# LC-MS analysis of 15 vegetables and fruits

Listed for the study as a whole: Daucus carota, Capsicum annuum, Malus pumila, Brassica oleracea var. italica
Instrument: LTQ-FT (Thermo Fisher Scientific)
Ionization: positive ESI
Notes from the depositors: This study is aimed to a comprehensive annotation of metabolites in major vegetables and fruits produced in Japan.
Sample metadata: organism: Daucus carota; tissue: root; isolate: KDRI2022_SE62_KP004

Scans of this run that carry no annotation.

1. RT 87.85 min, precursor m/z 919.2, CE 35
[288.1, 226] | [287.1, 999]

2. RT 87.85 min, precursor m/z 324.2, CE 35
[306.0, 20] | [268.1, 999] | [212.1, 30]

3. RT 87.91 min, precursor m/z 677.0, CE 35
[658.2, 527] | [641.4, 313] | [633.5, 376] | [619.7, 359] | [617.3, 445] | [616.3, 285] | [595.5, 669] | [591.2, 387] | [579.5, 411] | [577.4, 687]
[565.5, 679] | [544.9, 584] | [541.2, 416] | [509.7, 285] | [505.3, 702] | [504.5, 428] | [501.2, 999] | [472.3, 398] | [367.2, 493] | [364.8, 457]
[359.4, 310] | [339.8, 480] | [338.6, 350] | [335.6, 321] | [311.4, 293] | [253.1, 815] | [243.1, 424] | [224.8, 319]

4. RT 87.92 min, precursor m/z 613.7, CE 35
[607.6, 118] | [596.5, 568] | [595.3, 999] | [577.1, 300] | [569.8, 88] | [568.0, 127] | [567.2, 461] | [553.3, 95] | [549.4, 77] | [546.3, 136]
[539.4, 475] | [509.3, 206] | [497.2, 153] | [447.3, 156] | [445.7, 103] | [419.1, 125] | [397.1, 270] | [395.3, 82] | [391.2, 149] | [383.5, 109]
[381.2, 118] | [351.0, 170] | [325.5, 99] | [295.3, 280] | [283.3, 86] | [280.9, 78] | [265.4, 131] | [260.4, 155]

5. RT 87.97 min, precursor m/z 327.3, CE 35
[311.3, 27] | [310.2, 999] | [297.1, 21] | [292.2, 31] | [282.2, 92] | [250.2, 43] | [249.2, 31] | [228.1, 53] | [214.1, 41] | [156.1, 21]
[143.0, 21] | [130.0, 23] | [128.9, 24] | [110.8, 26]

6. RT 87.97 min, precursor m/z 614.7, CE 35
[614.7, 175] | [597.4, 999] | [596.1, 145] | [578.4, 328] | [575.5, 117] | [561.1, 244] | [552.7, 112] | [542.6, 95] | [540.4, 198] | [539.0, 102]
[527.3, 152] | [508.6, 131] | [503.5, 150] | [490.3, 117] | [483.3, 192] | [479.3, 353] | [466.6, 109] | [445.5, 104] | [442.4, 98] | [424.3, 95]
[414.4, 419] | [401.4, 152] | [393.0, 95] | [308.3, 111] | [302.4, 95] | [268.3, 92] | [267.1, 224] | [263.2, 177]

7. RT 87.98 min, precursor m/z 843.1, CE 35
[842.8, 114] | [825.4, 694] | [811.1, 135] | [798.0, 205] | [796.6, 105] | [794.6, 77] | [761.4, 71] | [758.6, 156] | [749.1, 71] | [741.6, 205]
[715.6, 185] | [699.9, 228] | [688.5, 187] | [684.0, 304] | [668.0, 150] | [641.5, 999] | [638.1, 66] | [629.1, 182] | [550.4, 222] | [519.2, 144]
[489.5, 100] | [457.5, 77] | [440.4, 122] | [426.2, 71] | [399.3, 68] | [379.3, 262] | [319.5, 88] | [297.2, 184]

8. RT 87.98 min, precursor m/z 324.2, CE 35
[268.1, 999] | [212.1, 32]

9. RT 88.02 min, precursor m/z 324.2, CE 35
[306.1, 24] | [268.1, 999] | [212.1, 49]

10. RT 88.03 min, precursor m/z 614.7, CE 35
[597.3, 385] | [596.1, 999] | [586.2, 311] | [569.0, 161] | [561.2, 424] | [557.3, 237] | [556.7, 164] | [555.7, 176] | [542.3, 187] | [482.5, 155]
[465.1, 164] | [451.1, 176] | [442.4, 202] | [431.2, 147] | [396.1, 130] | [395.2, 183] | [370.9, 148] | [368.6, 176] | [360.2, 157] | [358.5, 400]
[356.2, 150] | [349.3, 253] | [309.1, 247] | [307.3, 175] | [283.3, 150] | [282.1, 128] | [281.2, 237] | [213.9, 202]

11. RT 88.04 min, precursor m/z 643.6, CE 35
[625.9, 999] | [625.0, 430] | [613.4, 412] | [602.1, 140] | [595.0, 102] | [590.0, 180] | [555.5, 137] | [545.5, 136] | [531.2, 163] | [527.5, 156]
[499.9, 130] | [497.2, 195] | [495.6, 133] | [493.2, 233] | [465.3, 177] | [461.5, 120] | [455.3, 150] | [453.2, 176] | [435.4, 188] | [400.3, 201]
[385.3, 200] | [372.4, 183] | [370.8, 100] | [343.4, 125] | [335.4, 388] | [307.1, 146] | [283.3, 180] | [277.2, 100]

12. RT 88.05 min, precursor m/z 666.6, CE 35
[649.3, 744] | [648.1, 999] | [635.0, 170] | [631.2, 156] | [625.0, 776] | [621.1, 154] | [620.3, 149] | [617.5, 287] | [610.4, 592] | [608.3, 198]
[603.4, 450] | [592.7, 170] | [536.3, 151] | [491.5, 455] | [483.6, 193] | [477.3, 298] | [449.9, 193] | [404.0, 193] | [391.3, 299] | [372.3, 403]
[371.6, 412] | [368.3, 360] | [328.4, 160] | [324.5, 215] | [310.2, 177] | [255.5, 347] | [227.1, 206] | [217.2, 198]

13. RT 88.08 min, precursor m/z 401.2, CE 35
[383.2, 999] | [355.2, 530] | [339.1, 347] | [331.2, 213] | [317.1, 517] | [313.2, 611] | [303.2, 258] | [283.3, 320] | [281.2, 212] | [271.1, 179]
[262.9, 194] | [243.0, 447] | [241.1, 199] | [229.1, 268] | [225.1, 298] | [213.1, 177] | [211.0, 330] | [199.0, 231] | [185.1, 182] | [183.0, 289]
[169.0, 430] | [167.0, 251] | [159.0, 214] | [157.0, 195] | [155.0, 454] | [153.0, 186] | [151.0, 281] | [141.0, 269]

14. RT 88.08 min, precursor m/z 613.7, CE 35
[613.4, 230] | [598.4, 433] | [596.4, 339] | [595.5, 999] | [594.9, 383] | [585.6, 268] | [584.9, 368] | [581.3, 272] | [555.9, 237] | [553.5, 205]
[539.6, 309] | [528.4, 209] | [481.1, 322] | [467.2, 301] | [450.4, 273] | [441.4, 360] | [409.6, 441] | [391.7, 249] | [381.6, 223] | [353.2, 253]
[346.9, 278] | [335.3, 340] | [332.5, 229] | [311.3, 223] | [309.3, 460] | [278.2, 223] | [268.3, 224] | [232.0, 232]

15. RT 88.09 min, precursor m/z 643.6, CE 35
[625.8, 814] | [624.9, 999] | [607.0, 341] | [604.3, 316] | [599.4, 180] | [590.5, 463] | [584.7, 811] | [503.3, 361] | [487.5, 407] | [467.2, 256]
[455.3, 357] | [429.3, 562] | [414.8, 244] | [413.5, 491] | [405.2, 513] | [397.2, 248] | [369.5, 208] | [365.1, 185] | [336.6, 370] | [335.3, 794]
[309.2, 263] | [305.4, 181] | [263.0, 198] | [258.3, 240] | [254.9, 408] | [229.2, 343] | [203.0, 179] | [194.9, 353]

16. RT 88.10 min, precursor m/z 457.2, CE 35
[439.2, 999] | [438.1, 260] | [427.4, 120] | [421.2, 145] | [411.1, 261] | [407.2, 117] | [397.4, 218] | [396.5, 145] | [380.4, 113] | [371.9, 125]
[365.4, 228] | [347.5, 149] | [341.2, 130] | [337.6, 123] | [329.2, 123] | [325.3, 262] | [321.3, 96] | [317.4, 205] | [309.1, 166] | [295.0, 151]
[284.9, 161] | [268.1, 112] | [254.0, 174] | [248.4, 100] | [243.2, 165] | [239.2, 166] | [180.7, 182] | [174.9, 108]

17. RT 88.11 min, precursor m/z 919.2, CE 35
[287.1, 999]

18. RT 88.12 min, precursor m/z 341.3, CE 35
[323.2, 999] | [305.2, 49] | [299.3, 31] | [295.2, 26] | [259.2, 21] | [247.2, 78] | [187.1, 30] | [182.9, 21] | [173.0, 33] | [156.9, 22]
[149.1, 21] | [135.1, 49] | [121.0, 42]

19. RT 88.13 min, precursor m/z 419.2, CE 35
[402.1, 141] | [401.3, 999] | [400.3, 68] | [383.3, 62] | [377.5, 57] | [373.2, 130] | [370.3, 62] | [369.6, 66] | [363.5, 44] | [361.3, 50]
[360.3, 97] | [358.5, 47] | [356.3, 71] | [355.6, 57] | [354.3, 40] | [345.0, 61] | [341.2, 49] | [331.3, 50] | [321.6, 38] | [281.0, 42]
[271.1, 68] | [261.4, 61] | [230.8, 121] | [213.1, 66] | [154.8, 48] | [151.0, 83] | [150.2, 42] | [122.9, 55]

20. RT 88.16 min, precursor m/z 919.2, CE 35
[287.0, 999]

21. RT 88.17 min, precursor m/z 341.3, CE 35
[323.2, 999] | [305.2, 38] | [299.3, 56] | [259.2, 23] | [247.3, 85] | [187.1, 24] | [183.0, 22] | [173.0, 32] | [157.0, 21] | [149.1, 22]
[135.0, 41] | [120.9, 38] | [108.9, 21]

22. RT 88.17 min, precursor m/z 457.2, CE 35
[439.5, 999] | [438.2, 155] | [424.9, 228] | [419.3, 146] | [416.4, 197] | [411.0, 82] | [410.3, 75] | [406.8, 122] | [398.5, 74] | [386.6, 102]
[383.2, 78] | [375.4, 105] | [371.5, 187] | [369.2, 144] | [341.2, 81] | [330.5, 117] | [327.0, 76] | [325.3, 72] | [279.3, 127] | [270.9, 97]
[257.2, 122] | [228.9, 82] | [206.9, 170] | [205.0, 284] | [194.0, 93] | [189.0, 82] | [187.9, 94] | [161.0, 109]

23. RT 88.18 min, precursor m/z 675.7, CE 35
[660.3, 290] | [658.3, 167] | [657.2, 745] | [641.1, 138] | [640.3, 999] | [639.5, 550] | [638.1, 196] | [615.5, 610] | [603.4, 190] | [584.2, 131]
[545.1, 210] | [531.5, 317] | [529.5, 236] | [502.3, 137] | [483.2, 264] | [457.4, 221] | [456.5, 172] | [439.5, 274] | [427.2, 270] | [425.5, 152]
[420.2, 227] | [395.1, 170] | [391.2, 217] | [365.1, 132] | [353.5, 168] | [294.9, 163] | [257.2, 446] | [211.0, 136]

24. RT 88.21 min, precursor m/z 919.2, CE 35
[287.0, 999]

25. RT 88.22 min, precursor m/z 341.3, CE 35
[323.3, 999] | [305.3, 33] | [299.2, 46] | [247.3, 103] | [187.1, 30] | [173.0, 23] | [163.1, 20] | [157.0, 26] | [143.0, 28] | [135.1, 63]
[121.0, 53]

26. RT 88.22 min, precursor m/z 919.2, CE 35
[288.1, 254] | [287.0, 999]

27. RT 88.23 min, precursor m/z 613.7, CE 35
[613.5, 204] | [595.8, 157] | [595.1, 999] | [585.3, 89] | [581.4, 146] | [577.4, 127] | [572.1, 138] | [550.1, 152] | [539.4, 162] | [523.2, 131]
[500.5, 91] | [489.3, 118] | [482.3, 97] | [477.3, 91] | [469.1, 97] | [455.0, 207] | [425.3, 121] | [407.5, 109] | [396.3, 145] | [381.0, 80]
[365.2, 156] | [349.1, 110] | [325.0, 81] | [323.5, 158] | [308.3, 139] | [295.1, 88] | [285.1, 205] | [237.3, 105]

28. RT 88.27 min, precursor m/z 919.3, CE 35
[624.9, 27] | [288.1, 296] | [287.0, 999]

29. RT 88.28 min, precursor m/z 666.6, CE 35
[649.6, 420] | [648.5, 999] | [635.3, 189] | [631.0, 104] | [628.9, 83] | [620.3, 251] | [610.4, 186] | [609.2, 431] | [607.6, 81] | [606.6, 125]
[603.1, 156] | [553.9, 146] | [537.4, 126] | [520.2, 168] | [496.3, 98] | [490.2, 129] | [445.5, 150] | [441.7, 315] | [434.3, 83] | [423.6, 77]
[407.2, 126] | [404.2, 84] | [359.1, 109] | [349.0, 160] | [335.4, 287] | [299.9, 156] | [280.2, 101] | [265.3, 116]

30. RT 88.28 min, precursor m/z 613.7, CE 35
[596.0, 326] | [595.3, 999] | [581.5, 136] | [572.1, 252] | [568.5, 238] | [564.5, 114] | [555.6, 159] | [525.5, 104] | [515.4, 164] | [492.3, 111]
[485.4, 247] | [483.4, 272] | [481.7, 125] | [479.0, 135] | [455.4, 92] | [451.5, 180] | [439.3, 114] | [432.5, 144] | [425.4, 119] | [416.4, 85]
[392.3, 125] | [387.4, 97] | [351.7, 102] | [337.2, 106] | [291.2, 108] | [290.2, 97] | [283.0, 87] | [281.3, 197]

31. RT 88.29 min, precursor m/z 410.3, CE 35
[392.3, 125] | [391.2, 33] | [374.2, 21] | [364.1, 21] | [310.0, 37] | [292.8, 312] | [292.2, 85] | [233.2, 999] | [215.2, 57] | [197.0, 20]

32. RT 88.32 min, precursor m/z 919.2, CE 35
[575.5, 21] | [288.1, 288] | [287.0, 999]

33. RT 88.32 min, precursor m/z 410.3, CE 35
[393.3, 59] | [392.4, 73] | [391.6, 71] | [363.9, 23] | [292.7, 380] | [233.1, 999] | [215.2, 65] | [153.0, 20]

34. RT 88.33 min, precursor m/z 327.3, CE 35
[310.2, 999] | [297.1, 27] | [292.3, 50] | [282.2, 98] | [250.2, 66] | [249.1, 27] | [228.0, 31] | [227.1, 29] | [214.1, 44] | [156.0, 27]
[154.9, 23] | [129.9, 23] | [129.0, 22] | [112.0, 25]

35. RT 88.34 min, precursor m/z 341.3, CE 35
[325.2, 999] | [307.1, 64] | [301.3, 37] | [150.9, 20] | [122.9, 31] | [108.9, 36]

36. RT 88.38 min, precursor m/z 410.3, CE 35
[392.2, 111] | [391.4, 48] | [292.9, 316] | [292.2, 97] | [233.0, 999] | [215.1, 73]

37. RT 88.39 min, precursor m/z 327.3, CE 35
[310.2, 999] | [300.3, 25] | [292.1, 46] | [282.3, 76] | [250.1, 42] | [228.1, 31] | [227.1, 22] | [214.2, 44] | [143.0, 23] | [129.9, 28]
[128.8, 43] | [111.0, 31] | [96.9, 31]

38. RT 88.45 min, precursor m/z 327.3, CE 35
[310.2, 999] | [292.2, 48] | [282.1, 48] | [279.0, 22] | [250.2, 50] | [249.3, 38] | [233.8, 25] | [228.0, 75] | [216.2, 22] | [214.1, 52]
[212.8, 22] | [155.0, 27] | [143.0, 21] | [130.0, 30] | [128.9, 25]

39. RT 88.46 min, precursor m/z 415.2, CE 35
[397.3, 147] | [396.2, 30] | [315.2, 999] | [255.1, 97] | [233.1, 86]

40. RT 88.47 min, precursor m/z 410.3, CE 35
[410.6, 34] | [394.3, 40] | [393.4, 564] | [392.6, 160] | [379.4, 37] | [375.1, 85] | [370.2, 57] | [367.1, 56] | [365.4, 66] | [362.6, 35]
[353.0, 72] | [327.2, 84] | [317.2, 31] | [293.8, 354] | [292.9, 289] | [279.0, 51] | [273.5, 36] | [269.2, 30] | [265.2, 59] | [253.1, 43]
[234.1, 999] | [233.1, 778] | [216.2, 92] | [215.0, 36] | [208.9, 42] | [201.2, 57] | [184.8, 47] | [157.0, 31]

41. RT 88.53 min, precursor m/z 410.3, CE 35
[402.4, 47] | [394.5, 36] | [393.2, 725] | [383.3, 51] | [382.7, 64] | [370.5, 65] | [369.6, 69] | [367.1, 81] | [365.2, 130] | [353.3, 41]
[352.3, 108] | [351.2, 38] | [337.4, 49] | [323.3, 39] | [320.8, 70] | [313.2, 48] | [293.8, 366] | [292.9, 331] | [267.1, 54] | [253.3, 39]
[234.1, 999] | [233.0, 629] | [223.1, 90] | [216.1, 126] | [197.1, 58] | [188.1, 36] | [161.2, 41] | [123.0, 35]

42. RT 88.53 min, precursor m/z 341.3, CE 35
[326.2, 22] | [325.1, 999] | [307.2, 45] | [301.2, 31] | [255.0, 24]

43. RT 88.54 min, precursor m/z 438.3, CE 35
[421.0, 53] | [420.3, 122] | [419.4, 103] | [402.2, 65] | [378.3, 81] | [352.4, 32] | [338.1, 47] | [313.5, 21] | [292.9, 95] | [286.9, 28]
[283.1, 20] | [280.1, 22] | [275.1, 21] | [233.0, 999] | [215.1, 228] | [213.1, 25] | [209.1, 20] | [203.9, 26] | [197.1, 24] | [191.0, 33]
[189.1, 25] | [187.1, 54] | [173.0, 75] | [159.1, 29] | [153.0, 45] | [149.0, 26] | [144.9, 45] | [133.0, 21]

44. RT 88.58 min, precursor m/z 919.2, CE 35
[287.1, 999]

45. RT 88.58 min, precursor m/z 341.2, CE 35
[323.2, 999] | [305.2, 36] | [299.3, 30] | [247.2, 54] | [187.0, 25] | [182.9, 22] | [173.0, 23] | [156.9, 23] | [149.0, 22] | [135.0, 44]
[121.0, 33]

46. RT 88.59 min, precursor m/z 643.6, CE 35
[643.8, 132] | [626.5, 295] | [625.3, 999] | [611.7, 361] | [602.2, 209] | [600.3, 374] | [597.0, 274] | [580.2, 87] | [577.9, 352] | [565.3, 80]
[511.3, 202] | [501.6, 81] | [500.3, 119] | [499.5, 139] | [453.2, 263] | [441.4, 86] | [439.1, 112] | [430.9, 86] | [417.3, 125] | [397.1, 102]
[379.3, 147] | [365.2, 182] | [351.3, 142] | [345.2, 143] | [335.4, 466] | [308.4, 139] | [307.2, 275] | [250.6, 93]

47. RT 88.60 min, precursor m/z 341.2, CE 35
[325.2, 999] | [307.3, 55] | [301.2, 28] | [255.1, 24] | [137.0, 26] | [109.1, 30]

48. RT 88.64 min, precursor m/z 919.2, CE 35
[287.1, 999]

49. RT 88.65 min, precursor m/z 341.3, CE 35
[323.2, 999] | [305.2, 42] | [299.3, 28] | [247.3, 55] | [186.9, 22] | [172.9, 28] | [156.9, 24] | [134.9, 34] | [121.0, 41]

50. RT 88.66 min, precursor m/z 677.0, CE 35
[659.6, 771] | [658.4, 999] | [649.0, 547] | [641.3, 657] | [640.6, 306] | [635.7, 300] | [633.3, 425] | [613.3, 431] | [605.5, 359] | [575.5, 297]
[561.4, 439] | [541.6, 293] | [538.5, 502] | [531.5, 871] | [513.8, 296] | [512.9, 297] | [507.5, 288] | [505.1, 805] | [492.8, 433] | [460.2, 551]
[459.1, 311] | [431.3, 380] | [399.7, 396] | [387.2, 304] | [299.3, 596] | [283.0, 471] | [218.9, 411] | [211.1, 341]

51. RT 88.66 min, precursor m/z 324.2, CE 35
[268.1, 999] | [212.1, 22]
